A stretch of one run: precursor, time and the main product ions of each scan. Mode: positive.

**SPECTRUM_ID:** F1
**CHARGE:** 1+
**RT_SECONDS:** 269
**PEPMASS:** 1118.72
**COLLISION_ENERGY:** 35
1101.31 1000 / 1101.44 937 /
1101.00 360 / 1043.17 308 /
1100.86 307 / 1026.75 239 /
970.41 222 / 980.41 198 /
1101.79 176 / 1070.50 130 /
1071.32 122 / 1099.33 118 /
740.73 112 / 485.82 107 /
1027.42 105 / 896.22 99 /
791.21 97 / 608.13 87 /
1054.32 75 / 1071.05 65 /
1021.73 51 / 486.22 48
//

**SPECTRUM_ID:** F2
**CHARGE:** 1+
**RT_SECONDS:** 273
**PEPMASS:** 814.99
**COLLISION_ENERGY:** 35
439.90 1000 / 437.91 864 /
441.88 282 / 343.82 166 /
438.91 159 / 345.82 142 /
440.87 136 / 345.98 128 /
345.68 126 / 533.86 116 /
531.84 102 / 241.96 87 /
457.51 77 / 618.92 73 /
534.17 61 / 455.52 56 /
341.95 51 / 348.01 51 /
616.70 49 / 616.98 45 /
438.56 44 / 790.21 43
//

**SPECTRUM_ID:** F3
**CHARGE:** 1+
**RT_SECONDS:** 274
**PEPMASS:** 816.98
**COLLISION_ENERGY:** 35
439.87 1000 / 441.89 496 /
437.84 471 / 345.86 178 /
343.94 144 / 440.89 123 /
533.93 100 / 347.73 96 /
241.97 90 / 531.90 90 /
347.91 86 / 618.98 84 /
535.86 82 / 457.48 77 /
442.93 77 / 455.46 70 /
617.08 65 / 455.72 60 /
791.31 53 / 443.91 51 /
459.53 49 / 438.86 47
//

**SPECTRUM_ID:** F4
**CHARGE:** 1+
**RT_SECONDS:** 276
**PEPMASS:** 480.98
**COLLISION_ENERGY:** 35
439.90 1000 / 440.86 158 /
438.92 140 / 457.47 96 /
456.45 21
//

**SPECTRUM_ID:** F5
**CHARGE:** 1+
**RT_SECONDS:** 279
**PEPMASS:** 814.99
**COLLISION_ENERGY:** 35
439.86 1000 / 437.87 821 /
441.66 246 / 441.84 245 /
343.81 181 / 533.83 174 /
533.99 164 / 438.90 146 /
345.83 135 / 440.81 113 /
457.54 91 / 241.88 86 /
531.95 83 / 618.96 80 /
457.26 68 / 531.65 61 /
680.96 50 / 456.58 47 /
617.01 42 / 354.75 36 /
535.83 35 / 718.63 35
//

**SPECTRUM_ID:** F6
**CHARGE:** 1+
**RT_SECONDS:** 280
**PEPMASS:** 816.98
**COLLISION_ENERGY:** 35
439.91 1000 / 441.84 448 /
437.96 377 / 440.83 161 /
345.91 159 / 533.91 130 /
347.83 115 / 343.83 86 /
241.86 76 / 438.91 74 /
619.02 66 / 531.89 65 /
535.86 61 / 620.08 60 /
443.86 57 / 457.62 54 /
621.10 50 / 459.64 50 /
442.91 50 / 457.21 46 /
243.92 46 / 456.96 40
//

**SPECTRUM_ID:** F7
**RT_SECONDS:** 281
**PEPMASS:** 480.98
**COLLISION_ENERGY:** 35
439.86 1000 / 440.89 175 /
438.89 117 / 457.32 65 /
457.74 61 / 457.55 60 /
456.65 38
//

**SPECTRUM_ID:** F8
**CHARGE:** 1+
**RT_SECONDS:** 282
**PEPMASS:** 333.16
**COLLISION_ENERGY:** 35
287.01 1000 / 288.04 139 /
304.65 69 / 291.78 67 /
229.04 39 / 292.78 22
//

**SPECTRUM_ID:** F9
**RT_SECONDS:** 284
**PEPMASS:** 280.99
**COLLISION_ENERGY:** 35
239.78 1000 / 240.83 73 /
238.89 63 / 257.44 36
//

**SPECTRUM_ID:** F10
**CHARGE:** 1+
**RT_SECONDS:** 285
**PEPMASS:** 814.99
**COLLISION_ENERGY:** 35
439.91 1000 / 437.95 680 /
345.87 207 / 441.92 201 /
438.84 187 / 343.90 184 /
533.85 166 / 702.55 109 /
440.95 93 / 535.86 59 /
531.78 58 / 242.03 56 /
455.31 56 / 241.86 55 /
617.10 54 / 532.05 52 /
347.81 52 / 341.84 50 /
457.77 47 / 455.44 42 /
439.17 39 / 457.49 38
//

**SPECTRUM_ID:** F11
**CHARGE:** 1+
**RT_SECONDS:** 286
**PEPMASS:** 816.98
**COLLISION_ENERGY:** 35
439.91 1000 / 441.83 473 /
437.99 345 / 533.85 205 /
440.87 152 / 345.83 131 /
702.62 124 / 438.96 116 /
343.73 106 / 241.98 95 /
531.89 78 / 535.87 77 /
347.85 76 / 619.00 74 /
243.99 70 / 443.82 68 /
457.34 62 / 457.67 60 /
442.76 58 / 443.65 50 /
344.82 41 / 703.74 41
//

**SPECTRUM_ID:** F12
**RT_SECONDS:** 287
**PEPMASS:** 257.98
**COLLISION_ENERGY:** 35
239.73 1000 / 215.91 72 /
216.87 57 / 198.82 49 /
214.89 45
//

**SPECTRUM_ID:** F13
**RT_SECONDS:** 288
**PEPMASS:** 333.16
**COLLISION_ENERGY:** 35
287.04 1000 / 288.04 132 /
304.70 68 / 229.01 35 /
312.56 32 / 291.83 25
//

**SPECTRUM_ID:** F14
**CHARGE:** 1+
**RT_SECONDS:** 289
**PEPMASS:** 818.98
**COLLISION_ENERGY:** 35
441.90 1000 / 439.80 961 /
437.86 259 / 345.91 234 /
440.83 225 / 443.91 182 /
533.91 167 / 535.85 151 /
347.87 148 / 442.92 139 /
343.91 89 / 244.02 82 /
457.50 79 / 241.95 76 /
703.63 75 / 704.61 75 /
438.86 70 / 459.35 66 /
619.05 64 / 620.86 56 /
531.89 52 / 702.51 48
//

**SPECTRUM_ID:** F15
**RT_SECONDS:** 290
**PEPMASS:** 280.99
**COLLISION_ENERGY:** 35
239.77 1000 / 240.79 36 /
238.90 31 / 257.50 31
//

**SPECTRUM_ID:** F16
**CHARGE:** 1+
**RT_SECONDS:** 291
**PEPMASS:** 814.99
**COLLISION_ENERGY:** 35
439.91 1000 / 437.91 693 /
441.92 251 / 345.87 238 /
343.86 165 / 533.84 144 /
438.88 119 / 241.92 112 /
531.79 112 / 440.86 108 /
619.00 98 / 457.33 74 /
702.56 66 / 617.09 59 /
457.58 52 / 535.71 50 /
341.91 39 / 347.95 37 /
455.50 30 / 244.05 30 /
535.99 28 / 720.73 27
//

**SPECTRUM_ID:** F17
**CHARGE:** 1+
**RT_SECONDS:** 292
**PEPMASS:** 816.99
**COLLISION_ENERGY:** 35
439.82 1000 / 437.85 443 /
441.88 383 / 345.95 224 /
533.92 189 / 440.74 156 /
440.93 155 / 702.54 145 /
531.86 94 / 438.90 92 /
347.85 85 / 457.48 84 /
535.89 79 / 343.86 76 /
241.87 74 / 618.90 69 /
244.04 55 / 443.99 50 /
443.80 44 / 619.18 42 /
620.96 41 / 442.99 39
//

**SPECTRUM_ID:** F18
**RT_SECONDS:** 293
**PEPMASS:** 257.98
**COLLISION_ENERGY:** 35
239.73 1000 / 215.86 73 /
216.90 58 / 214.91 40 /
198.83 34 / 212.97 26
//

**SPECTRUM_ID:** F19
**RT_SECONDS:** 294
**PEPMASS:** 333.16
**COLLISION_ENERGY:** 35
287.07 1000 / 288.01 127 /
304.65 70 / 312.63 42 /
229.08 36 / 291.99 21 /
291.83 20
//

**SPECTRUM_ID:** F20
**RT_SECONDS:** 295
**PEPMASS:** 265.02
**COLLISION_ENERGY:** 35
223.83 1000 / 224.82 172 /
241.70 121 / 242.72 24 /
222.90 22
//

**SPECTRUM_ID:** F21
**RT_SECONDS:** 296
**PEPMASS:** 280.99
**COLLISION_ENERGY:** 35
239.74 1000 / 240.77 46 /
257.75 33 / 257.55 32 /
257.34 27 / 238.92 22
//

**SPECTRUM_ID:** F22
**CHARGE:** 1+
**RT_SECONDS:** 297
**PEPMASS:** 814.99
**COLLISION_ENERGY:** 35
439.86 1000 / 437.84 740 /
441.84 259 / 343.91 182 /
345.86 180 / 438.91 160 /
533.94 138 / 702.54 131 /
533.71 127 / 440.90 103 /
241.91 90 / 531.87 87 /
455.60 79 / 457.55 68 /
243.94 68 / 241.68 65 /
619.10 63 / 347.87 62 /
456.73 45 / 618.92 44 /
535.86 40 / 244.14 40
//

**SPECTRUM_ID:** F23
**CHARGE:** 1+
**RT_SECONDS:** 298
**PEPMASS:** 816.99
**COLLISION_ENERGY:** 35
439.91 1000 / 437.93 413 /
441.90 347 / 702.68 163 /
440.90 151 / 345.86 150 /
533.91 143 / 343.88 124 /
438.94 83 / 242.01 63 /
347.94 60 / 618.99 59 /
703.61 59 / 442.94 51 /
457.32 51 / 457.54 44 /
531.79 43 / 535.90 41 /
457.78 38 / 243.92 38 /
532.02 37 / 459.64 36
//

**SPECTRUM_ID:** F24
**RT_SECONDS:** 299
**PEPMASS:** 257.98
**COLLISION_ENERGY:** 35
239.68 1000 / 215.87 53 /
216.83 46 / 214.86 45 /
198.83 20
//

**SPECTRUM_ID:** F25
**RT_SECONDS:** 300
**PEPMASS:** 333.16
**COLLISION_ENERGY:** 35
287.08 1000 / 288.05 121 /
304.61 68 / 312.63 38 /
229.06 34
//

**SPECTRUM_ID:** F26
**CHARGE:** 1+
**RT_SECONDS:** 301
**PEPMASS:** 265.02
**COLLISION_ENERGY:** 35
223.84 1000 / 224.90 218 /
241.68 113 / 242.67 33
//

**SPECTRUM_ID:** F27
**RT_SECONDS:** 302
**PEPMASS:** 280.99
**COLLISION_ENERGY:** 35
239.70 1000 / 257.52 44 /
240.79 36
//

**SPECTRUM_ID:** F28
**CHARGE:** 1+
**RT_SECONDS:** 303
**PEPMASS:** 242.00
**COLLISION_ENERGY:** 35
223.90 1000 / 224.83 67 /
241.66 48 / 199.95 46 /
200.91 45
//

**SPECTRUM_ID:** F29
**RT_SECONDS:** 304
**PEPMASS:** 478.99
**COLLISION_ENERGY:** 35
437.91 1000 / 350.83 148 /
438.90 141 / 455.42 87 /
457.10 45 / 457.62 34 /
456.64 30 / 458.09 25 /
458.66 21
//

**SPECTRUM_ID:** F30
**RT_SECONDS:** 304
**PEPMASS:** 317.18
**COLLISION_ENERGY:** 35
271.10 1000 / 272.08 272 /
288.70 63 / 275.86 43 /
274.85 28 / 295.32 27
//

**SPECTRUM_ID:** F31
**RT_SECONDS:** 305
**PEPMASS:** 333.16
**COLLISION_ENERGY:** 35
287.04 1000 / 288.05 167 /
291.72 98 / 304.62 61 /
311.60 56 / 260.82 48 /
312.59 39 / 318.84 34 /
318.25 34 / 311.36 32 /
311.18 30 / 324.42 30 /
229.17 29 / 228.98 29 /
319.63 27 / 312.26 25 /
313.73 25 / 320.16 24
//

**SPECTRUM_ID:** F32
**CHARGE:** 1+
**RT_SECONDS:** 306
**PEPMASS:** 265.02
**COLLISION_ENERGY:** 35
223.83 1000 / 224.89 221 /
241.73 120 / 242.77 77 /
243.80 29 / 244.17 21
//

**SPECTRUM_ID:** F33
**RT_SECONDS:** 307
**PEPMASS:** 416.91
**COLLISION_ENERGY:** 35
402.09 1000 / 394.80 845 /
379.67 733 / 403.80 721 /
404.09 711 / 401.77 645 /
395.22 634 / 395.67 530 /
402.59 501 / 396.70 491 /
396.16 472 / 380.69 453 /
389.72 370 / 397.64 343 /
388.73 328 / 407.48 316 /
404.94 293 / 397.36 247 /
403.11 246 / 407.08 243 /
381.76 240 / 403.39 228
//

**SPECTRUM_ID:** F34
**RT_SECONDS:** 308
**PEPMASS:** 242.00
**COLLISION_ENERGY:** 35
223.87 1000 / 224.82 128 /
241.66 46 / 221.76 26 /
200.86 22
//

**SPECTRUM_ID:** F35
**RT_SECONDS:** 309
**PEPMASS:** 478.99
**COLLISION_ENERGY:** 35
437.83 1000 / 438.91 127 /
455.57 110 / 455.27 90 /
463.95 77 / 457.06 66 /
464.71 63 / 464.95 55 /
464.21 54 / 457.56 54 /
458.01 53 / 465.92 44 /
466.19 41 / 456.79 38 /
470.03 33 / 420.77 32 /
350.73 32 / 465.71 30 /
456.42 28 / 421.64 23 /
458.54 22 / 469.54 21
//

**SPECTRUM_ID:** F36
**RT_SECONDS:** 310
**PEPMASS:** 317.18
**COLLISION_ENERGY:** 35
271.10 1000 / 272.07 321 /
288.80 84 / 295.61 70 /
275.82 56 / 296.75 53 /
295.93 49 / 303.96 42 /
295.25 40 / 302.81 38 /
303.18 36 / 302.37 29 /
296.37 27 / 276.76 25 /
289.66 24 / 274.78 21
//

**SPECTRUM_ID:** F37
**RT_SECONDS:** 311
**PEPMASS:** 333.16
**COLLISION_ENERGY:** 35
287.09 1000 / 291.78 146 /
288.10 144 / 318.70 81 /
318.99 79 / 318.36 75 /
304.65 74 / 319.30 57 /
312.59 53 / 260.78 48 /
311.73 46 / 319.65 44 /
311.42 44 / 324.72 42 /
324.22 40 / 311.18 38 /
313.77 36 / 229.01 33 /
320.25 32 / 312.25 30 /
320.67 29 / 292.77 28
//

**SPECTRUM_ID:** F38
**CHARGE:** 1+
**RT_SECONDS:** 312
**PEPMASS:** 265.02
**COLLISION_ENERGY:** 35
223.80 1000 / 224.83 266 /
241.65 127 / 242.69 96 /
243.64 38 / 243.33 30
//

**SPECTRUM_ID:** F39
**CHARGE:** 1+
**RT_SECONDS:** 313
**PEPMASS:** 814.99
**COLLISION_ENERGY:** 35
439.78 1000 / 437.83 856 /
441.81 265 / 534.03 145 /
343.95 145 / 345.99 144 /
345.80 140 / 343.74 137 /
438.76 134 / 241.93 120 /
440.86 113 / 533.81 113 /
793.10 110 / 457.30 108 /
457.60 108 / 531.82 104 /
440.64 101 / 455.08 46 /
532.90 44 / 619.05 44 /
455.52 43 / 618.83 41
//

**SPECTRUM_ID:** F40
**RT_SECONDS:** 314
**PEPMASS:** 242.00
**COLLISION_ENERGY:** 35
223.81 1000 / 224.82 86 /
241.70 61 / 200.82 44 /
199.83 40
//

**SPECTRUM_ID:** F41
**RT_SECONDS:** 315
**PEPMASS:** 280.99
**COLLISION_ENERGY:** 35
239.71 1000 / 258.72 42 /
240.81 40 / 257.45 39
//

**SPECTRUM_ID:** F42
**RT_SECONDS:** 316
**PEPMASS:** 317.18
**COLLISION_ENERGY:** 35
271.09 1000 / 272.08 301 /
288.75 74 / 274.82 25 /
295.20 22 / 275.92 20 /
289.61 20
//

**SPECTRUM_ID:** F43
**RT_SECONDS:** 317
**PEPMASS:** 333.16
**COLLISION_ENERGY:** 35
287.04 1000 / 288.05 133 /
304.69 79 / 260.81 40 /
291.80 37 / 229.04 37
//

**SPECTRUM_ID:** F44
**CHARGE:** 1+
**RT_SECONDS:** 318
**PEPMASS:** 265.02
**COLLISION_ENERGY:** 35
223.82 1000 / 224.82 218 /
241.68 100 / 242.82 43 /
243.80 25
//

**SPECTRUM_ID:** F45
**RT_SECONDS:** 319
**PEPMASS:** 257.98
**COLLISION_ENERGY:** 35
239.76 1000 / 215.81 67 /
216.84 44 / 214.82 34 /
257.58 25 / 238.36 22 /
225.86 21
//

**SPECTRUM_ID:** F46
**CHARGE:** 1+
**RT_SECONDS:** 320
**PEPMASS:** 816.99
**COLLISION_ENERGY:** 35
439.85 1000 / 441.83 529 /
437.91 486 / 440.86 168 /
345.89 165 / 534.00 164 /
343.89 132 / 533.79 124 /
702.58 101 / 438.87 98 /
241.99 95 / 347.86 80 /
457.48 68 / 618.97 68 /
442.79 64 / 443.90 63 /
531.80 61 / 535.88 59 /
244.11 44 / 459.37 42 /
243.92 41 / 534.85 37
//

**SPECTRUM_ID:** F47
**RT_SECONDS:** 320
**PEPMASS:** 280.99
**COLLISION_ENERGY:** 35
239.78 1000 / 240.78 45 /
257.36 33
//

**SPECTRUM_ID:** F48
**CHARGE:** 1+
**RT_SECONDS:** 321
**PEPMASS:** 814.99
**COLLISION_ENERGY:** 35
439.83 1000 / 437.90 685 /
441.87 230 / 345.81 157 /
343.80 157 / 438.87 146 /
533.86 130 / 531.74 103 /
618.90 93 / 241.96 91 /
531.89 91 / 457.62 79 /
440.82 59 / 702.56 56 /
616.86 46 / 455.44 42 /
243.96 40 / 702.28 38 /
342.02 37 / 457.14 34 /
620.93 31 / 347.83 30
//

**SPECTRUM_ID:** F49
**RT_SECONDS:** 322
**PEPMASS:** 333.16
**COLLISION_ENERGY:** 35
287.02 1000 / 288.05 128 /
304.64 60 / 229.00 48 /
312.64 40 / 311.26 31 /
291.86 20
//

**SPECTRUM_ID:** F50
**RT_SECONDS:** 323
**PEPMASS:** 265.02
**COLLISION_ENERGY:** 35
223.82 1000 / 224.87 211 /
241.72 115 / 242.80 47
//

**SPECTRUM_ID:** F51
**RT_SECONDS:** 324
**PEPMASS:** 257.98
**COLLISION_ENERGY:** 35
239.76 1000 / 215.82 104 /
216.77 81 / 214.82 52 /
238.37 50 / 235.81 45 /
236.35 44 / 198.87 43 /
238.67 34 / 213.00 26 /
236.77 24 / 240.76 21 /
237.56 21
//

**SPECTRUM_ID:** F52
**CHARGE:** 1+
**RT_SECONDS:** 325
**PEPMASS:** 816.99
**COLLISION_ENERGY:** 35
439.90 1000 / 441.92 392 /
437.90 383 / 440.90 165 /
345.90 151 / 533.86 111 /
343.79 81 / 438.90 76 /
344.02 74 / 457.44 67 /
241.91 65 / 531.89 62 /
347.86 62 / 619.08 51 /
443.99 48 / 535.87 46 /
534.76 45 / 443.83 44 /
243.96 36 / 770.46 36 /
620.87 36 / 442.91 36
//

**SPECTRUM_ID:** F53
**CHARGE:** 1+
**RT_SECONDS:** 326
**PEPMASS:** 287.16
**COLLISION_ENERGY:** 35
184.91 1000 / 185.05 919 /
266.31 804 / 220.96 651 /
220.83 647 / 265.27 565 /
266.84 556 / 240.83 452 /
185.95 432 / 263.91 395 /
244.83 387 / 267.28 346 /
185.77 343 / 243.91 324 /
275.15 316 / 196.12 303 /
271.59 302 / 274.87 284 /
268.77 273 / 241.82 272 /
271.96 271 / 242.72 246
//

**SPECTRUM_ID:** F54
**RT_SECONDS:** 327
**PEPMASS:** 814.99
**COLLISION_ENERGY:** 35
439.91 1000 / 437.89 708 /
768.46 523 / 441.86 255 /
746.55 152 / 438.95 146 /
343.90 145 / 345.88 136 /
533.92 117 / 531.90 110 /
717.68 102 / 767.73 100 /
440.90 99 / 242.00 97 /
767.46 95 / 730.37 88 /
457.72 83 / 769.55 78 /
747.62 77 / 745.76 75 /
791.10 68 / 618.86 67
//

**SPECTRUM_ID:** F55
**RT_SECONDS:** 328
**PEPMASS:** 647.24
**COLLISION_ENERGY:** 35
600.63 1000 / 629.85 512 /
510.46 296 / 580.49 290 /
510.63 248 / 494.44 246 /
578.64 232 / 562.53 231 /
602.67 219 / 562.89 212 /
549.87 159 / 561.99 155 /
624.53 153 / 602.46 151 /
601.63 149 / 623.47 122 /
630.75 122 / 597.13 122 /
528.00 115 / 599.60 114 /
580.81 112 / 550.12 112
//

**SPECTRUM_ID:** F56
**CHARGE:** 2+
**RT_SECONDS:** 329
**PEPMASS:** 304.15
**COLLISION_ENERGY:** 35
286.11 1000 / 287.04 173 /
236.79 27 / 258.84 26
//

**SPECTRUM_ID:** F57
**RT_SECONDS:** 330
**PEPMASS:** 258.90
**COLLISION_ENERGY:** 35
122.81 1000 / 190.76 905 /
212.73 159 / 191.87 29 /
123.83 22
//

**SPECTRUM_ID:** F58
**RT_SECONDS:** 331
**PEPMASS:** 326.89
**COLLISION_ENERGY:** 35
258.74 1000 / 280.70 750 /
308.00 629 / 190.78 306 /
242.82 260 / 309.01 87 /
235.97 57 / 281.96 56 /
236.18 52 / 283.97 49 /
298.01 40 / 259.81 38 /
259.52 34 / 122.78 25 /
180.72 23 / 254.10 21 /
269.01 21
//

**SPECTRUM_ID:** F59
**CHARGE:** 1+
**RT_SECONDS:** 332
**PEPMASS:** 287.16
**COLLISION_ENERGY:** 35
218.76 1000 / 184.94 182 /
240.78 155 / 242.05 134 /
212.95 130 / 220.74 127 /
212.69 115 / 202.62 88 /
167.89 82 / 202.50 81 /
202.82 75 / 257.85 60 /
241.45 58 / 218.28 48 /
268.12 48 / 228.91 47 /
258.09 46 / 186.04 45 /
204.52 45 / 214.94 44 /
258.33 38 / 204.85 33
//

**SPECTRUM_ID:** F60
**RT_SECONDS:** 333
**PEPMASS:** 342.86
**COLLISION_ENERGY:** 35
274.74 1000 / 258.72 983 /
324.00 327 / 296.68 192 /
206.81 116 / 190.74 75 /
324.89 55 / 275.80 44 /
304.87 31 / 259.83 30 /
196.75 28 / 214.90 26 /
296.12 24 / 259.60 23 /
214.77 22
//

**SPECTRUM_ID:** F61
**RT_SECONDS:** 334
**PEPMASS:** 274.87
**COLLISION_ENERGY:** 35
190.81 1000 / 206.77 602 /
122.82 336
//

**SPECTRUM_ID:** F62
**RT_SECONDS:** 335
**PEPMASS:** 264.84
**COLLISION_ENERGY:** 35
112.79 1000 / 196.74 367
//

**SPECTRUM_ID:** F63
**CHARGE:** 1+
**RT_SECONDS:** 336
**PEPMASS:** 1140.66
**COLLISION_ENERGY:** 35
1081.55 1000 / 1082.51 650 /
1121.47 391 / 1121.66 381 /
1083.49 311 / 1122.66 243 /
1122.44 233 / 1123.55 114 /
1084.46 82 / 1054.20 50 /
1124.55 44 / 1010.51 38 /
1056.00 38 / 1011.37 33 /
1053.53 32 / 1011.53 27 /
1054.94 25 / 1111.46 25 /
1054.57 24 / 1112.42 23 /
1094.21 23
//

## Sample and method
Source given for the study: Lotus japonicus
Instrument: LTQ-FT (Thermo Fisher Scientific)
Sample: organism: Lotus japonicus; ecotype: B-129; tissue: stem
Project: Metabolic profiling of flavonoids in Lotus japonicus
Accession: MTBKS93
